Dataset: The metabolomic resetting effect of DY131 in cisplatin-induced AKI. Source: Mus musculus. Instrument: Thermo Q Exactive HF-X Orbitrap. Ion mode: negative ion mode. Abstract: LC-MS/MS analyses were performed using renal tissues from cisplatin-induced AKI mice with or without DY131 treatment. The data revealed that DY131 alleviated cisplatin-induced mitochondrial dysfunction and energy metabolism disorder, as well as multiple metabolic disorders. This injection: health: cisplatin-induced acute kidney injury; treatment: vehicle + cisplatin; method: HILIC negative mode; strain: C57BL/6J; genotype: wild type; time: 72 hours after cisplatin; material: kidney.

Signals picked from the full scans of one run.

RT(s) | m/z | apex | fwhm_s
371 | 122.021 | 4.7e5 | 7
371 | 143.990 | 3.3e5 | 4
372 | 181.008 | 1.2e6 | 5
372 | 345.015 | 1.2e6 | 4
372 | 263.012 | 8.9e5 | 4
372 | 574.992 | 7.0e5 | 4
372 | 427.017 | 6.9e5 | 4
372 | 656.997 | 6.7e5 | 4
372 | 492.989 | 6.3e5 | 4
372 | 410.987 | 5.5e5 | 4
372 | 738.999 | 3.6e5 | 4
373 | 99.005 | 1.3e6 | 8
373 | 220.118 | 7.0e5 | 4
374 | 195.050 | 5.5e6 | 4
374 | 224.165 | 4.7e5 | 8
374 | 200.053 | 3.2e5 | 5
374 | 146.081 | 3.0e5 | 4
375 | 118.050 | 2.6e6 | 7
378 | 131.034 | 4.4e5 | 6
381 | 165.018 | 1.5e6 | 5
381 | 227.067 | 1.4e6 | 4
381 | 121.028 | 3.9e5 | 7
384 | 228.087 | 9.0e5 | 5
384 | 156.027 | 3.6e5 | 5
385 | 74.024 | 1.6e6 | 5
385 | 146.965 | 8.2e5 | 16
386 | 103.002 | 1.5e6 | 8
389 | 224.022 | 1.5e6 | 4
391 | 152.985 | 4.9e5 | 4
392 | 115.039 | 3.0e5 | 9
393 | 161.045 | 1.2e7 | 5
393 | 99.044 | 7.7e5 | 5
395 | 128.034 | 6.2e5 | 6
396 | 145.061 | 1.9e7 | 6
396 | 127.050 | 1.1e6 | 6
396 | 313.112 | 6.0e5 | 6
396 | 230.039 | 3.1e5 | 6
396 | 187.060 | 1.9e6 | 4
397 | 197.032 | 1.3e6 | 4
398 | 104.034 | 8.2e5 | 6
399 | 115.002 | 4.8e6 | 4
399 | 216.087 | 4.4e5 | 4
401 | 189.076 | 1.0e6 | 4
401 | 195.050 | 1.0e6 | 8
401 | 131.045 | 7.4e5 | 7
402 | 135.029 | 7.8e5 | 5
404 | 115.039 | 1.7e6 | 4
404 | 152.001 | 3.2e5 | 5
406 | 242.079 | 3.9e7 | 4
406 | 316.116 | 3.4e7 | 4
406 | 573.220 | 1.3e6 | 4
406 | 171.005 | 8.3e5 | 4
406 | 168.042 | 5.8e5 | 4
406 | 302.100 | 5.1e5 | 5
406 | 428.109 | 4.9e5 | 4
406 | 152.995 | 3.6e5 | 4
406 | 73.028 | 3.2e5 | 6
406 | 830.319 | 3.1e5 | 4
406 | 210.053 | 3.0e5 | 5
407 | 117.018 | 2.8e7 | 5
407 | 99.007 | 7.7e5 | 8
407 | 374.121 | 5.3e5 | 5
409 | 202.071 | 3.7e6 | 5
409 | 138.969 | 9.2e5 | 4
409 | 94.980 | 3.3e5 | 5
410 | 193.034 | 3.6e6 | 4
410 | 188.055 | 2.2e6 | 4
410 | 230.066 | 1.1e6 | 7
410 | 182.021 | 4.5e5 | 4
411 | 179.055 | 5.5e7 | 4
411 | 239.077 | 3.2e7 | 4
411 | 146.045 | 1.4e6 | 5
411 | 145.061 | 1.3e6 | 5
411 | 87.007 | 1.2e6 | 4
411 | 125.023 | 1.0e6 | 4
411 | 195.050 | 8.9e5 | 5
413 | 246.098 | 2.7e6 | 4
413 | 380.058 | 3.7e5 | 13
414 | 214.048 | 2.2e7 | 4
414 | 103.039 | 5.5e5 | 44
414 | 253.049 | 4.3e5 | 4
414 | 451.086 | 3.1e5 | 3
415 | 161.044 | 2.0e7 | 4
415 | 147.029 | 1.1e7 | 5
415 | 101.023 | 2.6e6 | 15
415 | 129.018 | 1.3e6 | 5
415 | 143.034 | 9.3e5 | 4
415 | 572.080 | 5.6e5 | 4
415 | 211.996 | 4.4e5 | 4
416 | 116.034 | 9.2e5 | 5
417 | 145.049 | 9.0e5 | 4
417 | 288.145 | 8.3e5 | 4
417 | 324.093 | 7.2e5 | 5
417 | 85.028 | 3.7e5 | 5
418 | 146.045 | 5.4e7 | 5
418 | 156.029 | 9.5e6 | 5
418 | 174.040 | 5.3e6 | 5
418 | 102.055 | 4.4e6 | 5
418 | 128.034 | 3.8e6 | 5
418 | 112.039 | 1.8e6 | 4
418 | 205.071 | 1.1e6 | 4
418 | 349.088 | 4.2e5 | 3
419 | 152.058 | 4.4e5 | 4
419 | 784.147 | 3.4e5 | 4
419 | 315.080 | 3.3e5 | 5
420 | 232.082 | 5.4e5 | 3
423 | 250.057 | 4.5e5 | 8
424 | 218.066 | 4.0e6 | 4
425 | 332.171 | 3.2e5 | 4
426 | 133.013 | 1.1e7 | 6
426 | 115.002 | 9.1e5 | 7
428 | 132.029 | 4.0e6 | 7
429 | 273.038 | 1.1e6 | 4
430 | 160.060 | 3.3e6 | 5
431 | 351.056 | 1.7e6 | 4
432 | 486.042 | 3.1e5 | 5
433 | 177.039 | 1.3e6 | 4
435 | 198.016 | 8.1e5 | 4
442 | 110.984 | 8.3e5 | 7
443 | 203.067 | 5.7e5 | 5
444 | 558.064 | 1.0e6 | 4
446 | 135.970 | 4.1e5 | 107
447 | 356.109 | 3.8e5 | 5
450 | 346.055 | 4.3e6 | 5
451 | 153.990 | 1.0e6 | 5
452 | 274.104 | 8.9e5 | 4
452 | 251.958 | 3.1e5 | 3
454 | 96.959 | 3.4e7 | 5
454 | 194.926 | 9.6e6 | 5
454 | 171.005 | 4.9e6 | 6
454 | 606.074 | 2.1e6 | 5
454 | 98.955 | 1.4e6 | 5
454 | 196.922 | 7.9e5 | 5
454 | 302.533 | 3.2e5 | 4
455 | 268.973 | 7.7e5 | 7
456 | 174.937 | 6.7e5 | 8
457 | 540.053 | 4.3e5 | 4
458 | 236.947 | 4.4e5 | 6
458 | 138.979 | 1.4e6 | 8
459 | 173.008 | 1.2e6 | 6
459 | 129.018 | 6.7e5 | 6
460 | 229.011 | 6.3e5 | 5
460 | 207.991 | 3.0e5 | 8
461 | 323.028 | 1.1e6 | 5
461 | 420.996 | 3.3e5 | 4
463 | 225.007 | 1.3e6 | 5
463 | 300.049 | 6.2e5 | 7
463 | 274.056 | 5.8e5 | 5
464 | 361.066 | 4.5e5 | 7
464 | 428.025 | 3.8e5 | 4
467 | 212.979 | 3.1e6 | 4
467 | 565.047 | 9.6e5 | 6
467 | 155.000 | 5.5e5 | 107
468 | 347.039 | 2.3e6 | 6
468 | 136.963 | 1.2e6 | 5
468 | 291.963 | 5.2e5 | 4
469 | 445.053 | 3.3e5 | 3
470 | 268.013 | 3.7e5 | 4
472 | 129.018 | 1.3e6 | 5
472 | 246.061 | 8.2e5 | 4
472 | 173.008 | 4.9e5 | 5
472 | 85.028 | 4.5e5 | 5
475 | 239.981 | 7.3e5 | 4
475 | 167.996 | 5.2e5 | 4
476 | 176.935 | 3.9e5 | 10
477 | 96.968 | 8.7e6 | 17
477 | 194.945 | 7.6e5 | 9
477 | 145.013 | 4.7e5 | 4
477 | 146.045 | 4.4e5 | 5
477 | 629.136 | 3.9e5 | 4
478 | 136.963 | 1.7e6 | 6
478 | 276.951 | 8.7e5 | 4
480 | 426.022 | 4.9e5 | 7
482 | 166.974 | 4.9e5 | 4
483 | 275.088 | 1.3e6 | 5
483 | 362.051 | 3.0e5 | 6
484 | 140.011 | 5.5e6 | 7
484 | 78.958 | 2.8e6 | 16
484 | 117.018 | 7.5e5 | 5
485 | 154.974 | 7.9e6 | 7
485 | 310.956 | 2.4e6 | 6
486 | 252.942 | 6.8e5 | 13
488 | 196.975 | 3.4e5 | 4
498 | 242.079 | 1.7e6 | 7
498 | 168.042 | 1.3e6 | 8
501 | 579.027 | 6.9e5 | 4
503 | 292.947 | 2.2e6 | 4
503 | 136.963 | 1.6e6 | 4
503 | 383.996 | 3.0e5 | 4
509 | 136.963 | 1.4e6 | 8
509 | 234.941 | 7.7e5 | 6
520 | 174.987 | 5.1e5 | 31
538 | 145.097 | 5.1e5 | 8
554 | 174.946 | 5.0e5 | 74
582 | 191.019 | 1.1e6 | 61
595 | 194.905 | 7.0e5 | 62
599 | 135.944 | 3.0e5 | 13
601 | 172.957 | 6.0e5 | 58
607 | 208.934 | 3.2e5 | 34
661 | 146.965 | 5.1e5 | 31
